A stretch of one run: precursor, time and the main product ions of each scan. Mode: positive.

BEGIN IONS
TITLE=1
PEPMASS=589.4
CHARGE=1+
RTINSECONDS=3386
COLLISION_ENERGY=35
277.4 16
281.4 52
307.5 52
308.6 16
317.2 16
447.2 15
459.4 13
529.4 51
530.5 16
531.6 29
551.6 22
569.2 100
570.5 19
571.5 40
END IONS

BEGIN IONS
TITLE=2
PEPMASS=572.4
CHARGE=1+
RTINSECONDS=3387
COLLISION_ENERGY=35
197.2 9
209.2 11
338.3 7
339.6 16
340.4 70
341.3 11
431.4 10
432.4 18
478.3 40
479.3 26
480.3 100
481.4 14
551.4 11
552.4 8
END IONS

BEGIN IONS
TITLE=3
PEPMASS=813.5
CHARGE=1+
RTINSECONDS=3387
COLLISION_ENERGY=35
317.4 3
519.4 100
520.5 4
535.4 78
536.5 3
END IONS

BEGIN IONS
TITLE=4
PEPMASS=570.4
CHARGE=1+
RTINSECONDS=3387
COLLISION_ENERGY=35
183.1 6
197.2 9
209.3 6
239.3 6
277.3 8
337.8 9
338.4 18
340.3 48
430.4 6
432.4 7
458.4 6
478.4 100
550.4 10
552.6 12
END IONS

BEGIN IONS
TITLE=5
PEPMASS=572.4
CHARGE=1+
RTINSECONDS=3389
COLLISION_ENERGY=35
197.2 12
209.2 13
277.4 11
338.3 14
339.5 16
340.3 82
341.3 16
431.4 11
432.4 18
478.4 53
479.5 54
480.4 100
551.5 16
552.5 12
END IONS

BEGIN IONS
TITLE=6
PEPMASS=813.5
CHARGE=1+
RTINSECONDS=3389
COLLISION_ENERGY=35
317.3 3
519.4 100
520.4 4
535.4 91
536.3 4
651.5 3
END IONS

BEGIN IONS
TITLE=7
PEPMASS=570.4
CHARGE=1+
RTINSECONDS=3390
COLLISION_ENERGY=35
185.1 5
197.3 7
209.3 6
211.3 6
224.3 5
338.4 18
339.7 7
340.3 37
365.6 4
430.5 9
432.5 10
478.3 100
550.6 6
552.3 10
END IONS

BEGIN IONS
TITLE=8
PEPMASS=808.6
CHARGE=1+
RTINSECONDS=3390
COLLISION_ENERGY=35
333.3 19
497.5 47
498.5 43
551.3 40
552.4 100
553.5 33
611.6 50
628.9 16
666.6 44
755.6 24
764.7 18
790.1 24
791.2 60
808.6 17
END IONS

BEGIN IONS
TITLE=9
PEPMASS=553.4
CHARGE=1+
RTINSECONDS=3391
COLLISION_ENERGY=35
209.1 34
221.2 29
261.1 29
281.3 37
295.4 29
321.3 30
339.3 28
359.5 27
395.4 32
431.6 50
493.7 38
497.5 65
533.7 100
535.5 56
END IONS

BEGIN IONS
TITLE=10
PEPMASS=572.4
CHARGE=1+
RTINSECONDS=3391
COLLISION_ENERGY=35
197.2 10
209.2 10
338.3 8
339.5 15
340.3 76
341.4 15
431.4 10
432.4 19
478.3 49
479.5 42
480.3 100
481.3 13
551.3 9
552.5 13
END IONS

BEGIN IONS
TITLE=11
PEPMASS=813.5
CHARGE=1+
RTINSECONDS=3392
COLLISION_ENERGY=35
317.3 2
519.4 100
520.4 2
535.4 93
536.5 3
755.5 2
END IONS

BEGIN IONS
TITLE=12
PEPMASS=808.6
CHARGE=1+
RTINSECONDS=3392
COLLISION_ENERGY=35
335.3 27
453.8 21
497.3 63
498.5 35
551.5 100
552.4 63
611.4 60
629.5 22
666.6 21
667.5 18
755.3 24
772.9 30
789.9 20
790.8 28
END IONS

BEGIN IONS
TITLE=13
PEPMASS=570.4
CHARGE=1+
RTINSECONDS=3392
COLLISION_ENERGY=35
197.2 11
209.2 7
223.2 6
277.0 7
337.7 10
338.4 15
339.7 11
340.4 33
430.3 6
431.4 8
432.4 8
478.3 100
550.6 11
552.5 8
END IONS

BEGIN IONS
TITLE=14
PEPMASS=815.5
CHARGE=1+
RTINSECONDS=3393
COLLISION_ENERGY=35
317.3 2
519.4 57
520.5 60
521.4 100
522.5 3
535.4 93
536.4 60
537.5 58
797.3 3
END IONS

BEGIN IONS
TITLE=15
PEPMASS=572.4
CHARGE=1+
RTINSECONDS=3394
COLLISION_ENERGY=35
197.2 12
209.2 8
338.4 9
339.4 12
340.3 77
341.3 17
431.5 10
432.4 17
478.3 44
479.5 33
480.3 100
481.5 14
551.5 11
552.7 12
END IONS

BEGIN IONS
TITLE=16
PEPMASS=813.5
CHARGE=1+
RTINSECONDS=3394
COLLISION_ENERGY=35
519.4 91
520.5 3
535.4 100
536.5 3
END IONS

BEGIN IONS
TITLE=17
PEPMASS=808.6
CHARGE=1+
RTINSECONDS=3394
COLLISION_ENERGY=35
335.4 11
439.4 8
497.3 30
498.3 45
530.4 15
551.4 63
552.5 100
553.4 14
611.6 27
683.6 15
710.4 8
773.3 23
790.6 13
791.5 10
END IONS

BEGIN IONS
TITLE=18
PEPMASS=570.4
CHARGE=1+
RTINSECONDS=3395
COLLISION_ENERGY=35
197.2 8
209.3 6
211.2 5
239.3 8
265.4 5
325.4 6
338.3 21
340.3 44
430.4 8
432.3 6
460.4 5
478.3 100
550.4 13
552.5 9
END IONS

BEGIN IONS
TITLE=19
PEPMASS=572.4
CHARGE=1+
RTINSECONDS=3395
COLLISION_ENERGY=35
197.3 10
209.1 9
261.5 8
340.1 33
341.4 47
432.3 13
433.4 12
461.4 10
480.3 34
481.3 100
513.3 10
515.6 10
553.6 10
555.3 15
END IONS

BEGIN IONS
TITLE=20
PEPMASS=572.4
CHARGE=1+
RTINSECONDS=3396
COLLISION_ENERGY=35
197.1 12
338.4 11
339.5 9
340.4 78
341.4 12
431.5 11
432.4 16
478.4 43
479.5 32
480.3 100
481.4 14
551.4 12
552.4 14
553.5 10
END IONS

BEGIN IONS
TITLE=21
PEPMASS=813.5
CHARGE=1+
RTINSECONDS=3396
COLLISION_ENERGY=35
519.4 85
520.4 4
535.4 100
536.5 3
END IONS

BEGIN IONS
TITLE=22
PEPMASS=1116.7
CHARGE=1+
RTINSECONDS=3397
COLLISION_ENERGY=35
557.4 41
585.3 41
629.5 36
742.9 46
818.4 37
825.6 43
839.5 37
842.3 40
951.9 47
970.0 39
1028.7 44
1070.1 42
1097.8 53
1099.1 100
END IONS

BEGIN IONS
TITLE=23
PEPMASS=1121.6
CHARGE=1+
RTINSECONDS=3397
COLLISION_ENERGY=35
509.4 4
843.4 100
844.5 8
END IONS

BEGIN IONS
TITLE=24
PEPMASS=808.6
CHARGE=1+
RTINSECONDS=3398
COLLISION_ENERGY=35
497.4 49
498.4 49
551.4 84
552.4 100
611.5 34
636.6 7
666.7 9
670.7 11
749.6 12
755.7 13
762.6 10
765.2 7
772.9 12
790.5 19
END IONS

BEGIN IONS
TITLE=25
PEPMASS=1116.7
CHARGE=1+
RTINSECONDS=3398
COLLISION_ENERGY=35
335.4 3
503.4 2
521.6 2
595.6 13
613.5 100
757.5 9
775.2 4
END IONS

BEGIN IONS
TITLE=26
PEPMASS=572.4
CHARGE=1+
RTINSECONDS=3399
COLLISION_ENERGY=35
183.1 5
193.1 5
197.1 9
209.3 6
211.3 6
261.3 5
325.4 6
339.3 6
340.3 67
431.3 7
432.3 14
460.4 6
480.3 100
552.5 8
END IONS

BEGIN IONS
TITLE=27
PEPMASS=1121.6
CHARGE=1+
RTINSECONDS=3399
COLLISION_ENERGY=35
509.3 4
843.5 100
844.6 7
END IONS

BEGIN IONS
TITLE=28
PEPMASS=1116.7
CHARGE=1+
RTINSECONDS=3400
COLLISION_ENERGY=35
637.4 36
762.7 39
791.7 40
807.3 51
815.2 35
860.7 58
945.9 48
957.3 61
988.6 51
1057.5 100
1071.9 60
1073.7 52
1081.6 48
1099.5 62
END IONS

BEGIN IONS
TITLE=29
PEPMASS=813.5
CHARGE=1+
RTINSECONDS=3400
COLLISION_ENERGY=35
519.4 82
520.5 4
521.5 3
535.4 100
536.4 3
755.7 2
795.3 3
END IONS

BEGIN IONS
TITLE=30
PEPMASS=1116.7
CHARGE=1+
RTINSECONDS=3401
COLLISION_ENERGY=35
335.3 3
503.6 2
595.5 15
613.6 100
739.5 2
757.3 10
775.2 3
END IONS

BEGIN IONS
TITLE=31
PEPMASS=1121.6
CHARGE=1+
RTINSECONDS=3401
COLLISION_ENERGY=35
509.3 3
681.5 2
843.5 100
844.5 7
END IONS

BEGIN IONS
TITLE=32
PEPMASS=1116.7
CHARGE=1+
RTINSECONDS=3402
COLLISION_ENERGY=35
587.3 42
686.9 33
701.2 42
731.8 47
787.7 46
860.8 46
876.0 50
917.7 36
988.8 34
1000.0 39
1056.8 63
1098.9 63
1099.9 100
1100.5 45
END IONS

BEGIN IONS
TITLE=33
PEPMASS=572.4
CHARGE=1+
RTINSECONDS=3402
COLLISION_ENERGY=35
185.2 6
187.1 6
193.1 5
197.2 7
221.2 6
261.1 5
275.3 6
325.4 6
339.6 12
340.3 61
431.8 7
432.4 11
460.3 6
480.2 100
END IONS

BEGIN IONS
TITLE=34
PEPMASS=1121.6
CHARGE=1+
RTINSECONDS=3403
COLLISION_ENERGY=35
509.3 4
843.5 100
844.5 41
845.6 4
END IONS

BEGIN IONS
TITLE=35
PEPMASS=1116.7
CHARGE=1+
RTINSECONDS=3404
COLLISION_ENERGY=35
335.4 3
503.5 3
521.5 4
595.6 16
613.5 100
739.5 2
757.4 9
END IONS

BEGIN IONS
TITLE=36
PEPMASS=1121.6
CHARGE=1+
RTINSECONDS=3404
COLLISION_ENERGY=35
509.3 3
843.5 100
844.5 7
END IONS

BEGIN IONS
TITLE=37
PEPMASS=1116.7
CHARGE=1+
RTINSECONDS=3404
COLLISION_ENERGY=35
499.2 29
807.8 35
818.4 30
823.6 46
836.4 31
839.6 43
872.5 69
887.8 39
911.8 34
944.4 54
977.4 100
1029.9 32
1032.2 93
1071.9 71
END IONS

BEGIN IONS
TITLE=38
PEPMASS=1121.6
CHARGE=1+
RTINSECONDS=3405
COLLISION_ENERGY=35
509.3 4
843.4 100
844.5 40
845.5 3
END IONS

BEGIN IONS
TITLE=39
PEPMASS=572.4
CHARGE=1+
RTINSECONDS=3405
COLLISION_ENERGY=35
194.2 5
197.2 7
209.2 5
223.1 6
259.3 6
261.2 7
319.5 6
325.3 6
340.2 70
431.4 6
432.4 15
480.3 100
552.4 8
554.4 7
END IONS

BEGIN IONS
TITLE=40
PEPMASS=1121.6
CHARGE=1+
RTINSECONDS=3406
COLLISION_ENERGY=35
509.3 4
614.6 2
843.5 100
844.5 39
845.5 17
END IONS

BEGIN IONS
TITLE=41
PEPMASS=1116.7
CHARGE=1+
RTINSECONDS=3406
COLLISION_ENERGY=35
533.9 43
547.4 39
840.0 36
855.8 71
860.4 36
861.6 50
916.9 36
924.9 41
933.6 42
1013.2 48
1055.0 45
1056.0 100
1098.6 45
1116.9 51
END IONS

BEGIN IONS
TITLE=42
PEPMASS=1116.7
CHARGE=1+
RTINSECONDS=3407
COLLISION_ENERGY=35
597.8 46
761.6 46
798.9 56
821.4 51
859.8 53
970.8 61
981.6 49
1031.3 50
1043.0 67
1058.1 53
1059.1 57
1071.3 49
1090.0 50
1099.1 100
END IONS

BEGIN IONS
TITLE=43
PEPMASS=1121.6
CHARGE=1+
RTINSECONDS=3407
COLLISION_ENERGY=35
509.3 3
843.5 100
844.5 39
845.6 3
END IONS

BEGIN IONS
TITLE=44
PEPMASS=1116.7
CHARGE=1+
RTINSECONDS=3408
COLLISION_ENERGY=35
335.4 3
521.6 3
539.5 2
595.5 14
613.4 100
757.3 8
775.2 2
END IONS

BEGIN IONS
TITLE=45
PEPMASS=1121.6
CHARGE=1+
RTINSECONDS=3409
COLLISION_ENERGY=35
509.3 4
681.5 2
843.5 100
844.5 7
END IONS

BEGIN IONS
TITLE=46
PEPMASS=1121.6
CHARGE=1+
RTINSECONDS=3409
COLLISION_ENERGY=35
509.3 3
843.5 100
844.5 39
845.5 4
END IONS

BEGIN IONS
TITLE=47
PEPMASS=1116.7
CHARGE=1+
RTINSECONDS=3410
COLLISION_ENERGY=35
419.5 53
511.5 58
601.8 59
678.3 100
690.6 68
802.3 69
809.4 61
883.7 68
885.1 55
918.2 62
948.0 77
1054.2 97
1081.8 96
1099.3 61
END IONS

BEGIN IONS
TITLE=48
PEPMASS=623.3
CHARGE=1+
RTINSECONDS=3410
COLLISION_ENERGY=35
531.2 3
535.4 5
563.4 100
564.4 12
591.3 10
593.4 2
595.4 28
596.5 3
END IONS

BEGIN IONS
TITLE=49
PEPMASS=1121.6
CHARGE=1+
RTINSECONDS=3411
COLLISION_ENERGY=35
509.3 3
681.5 2
843.5 100
844.5 40
845.5 16
959.6 2
END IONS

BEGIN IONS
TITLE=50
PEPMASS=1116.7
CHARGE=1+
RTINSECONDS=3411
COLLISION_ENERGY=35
452.5 91
658.8 75
729.8 66
771.7 100
815.2 62
859.6 62
884.4 93
916.5 72
951.9 98
999.0 81
1046.1 92
1055.9 69
1058.4 82
1080.2 62
END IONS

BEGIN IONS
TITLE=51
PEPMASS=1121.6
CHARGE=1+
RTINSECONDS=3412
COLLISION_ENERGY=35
509.3 4
843.5 100
844.5 39
845.6 3
END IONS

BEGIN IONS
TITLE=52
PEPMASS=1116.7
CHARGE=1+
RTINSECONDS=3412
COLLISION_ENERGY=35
694.5 46
748.8 62
821.3 40
833.9 42
861.7 55
921.9 64
943.3 48
1020.0 45
1057.8 81
1059.4 100
1071.4 91
1073.2 51
1097.9 45
1099.0 47
END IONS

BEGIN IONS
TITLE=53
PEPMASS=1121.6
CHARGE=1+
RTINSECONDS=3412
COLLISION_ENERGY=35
509.3 3
510.4 2
843.7 64
844.7 100
845.5 53
846.5 2
END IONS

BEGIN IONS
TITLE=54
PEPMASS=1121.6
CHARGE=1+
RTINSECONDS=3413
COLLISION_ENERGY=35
509.3 4
843.5 100
844.4 39
845.5 19
END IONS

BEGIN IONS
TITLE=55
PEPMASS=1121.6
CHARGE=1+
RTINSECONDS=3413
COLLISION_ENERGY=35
509.3 4
843.5 100
844.5 51
845.4 4
END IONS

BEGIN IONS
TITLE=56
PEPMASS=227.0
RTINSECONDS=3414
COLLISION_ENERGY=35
90.9 9
155.1 3
158.9 100
186.0 5
206.0 4
209.2 4
214.7 3
END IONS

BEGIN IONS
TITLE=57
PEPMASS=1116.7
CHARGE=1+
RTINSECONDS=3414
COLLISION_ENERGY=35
617.2 11
618.5 9
855.4 25
856.5 11
859.3 6
877.2 12
878.5 11
968.6 10
980.4 6
986.7 7
1047.7 10
1048.5 100
1070.0 30
1071.0 7
END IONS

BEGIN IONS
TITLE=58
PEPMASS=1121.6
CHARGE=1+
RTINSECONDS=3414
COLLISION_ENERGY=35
509.3 3
843.6 50
844.5 100
845.5 67
846.5 3
960.6 2
1055.2 2
END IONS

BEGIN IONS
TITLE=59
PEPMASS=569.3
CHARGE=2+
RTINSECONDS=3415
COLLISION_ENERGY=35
263.2 3
430.5 100
431.4 20
END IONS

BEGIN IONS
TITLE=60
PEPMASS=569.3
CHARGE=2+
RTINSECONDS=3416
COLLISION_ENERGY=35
263.2 4
430.3 100
431.0 34
END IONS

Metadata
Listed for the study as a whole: Medicago truncatula, blank sample
Instrument: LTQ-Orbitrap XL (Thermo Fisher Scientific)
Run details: treatment: 18O-labeled; tissue: shoot; cultivar: Jemalong A17; organism: Medicago truncatula
Data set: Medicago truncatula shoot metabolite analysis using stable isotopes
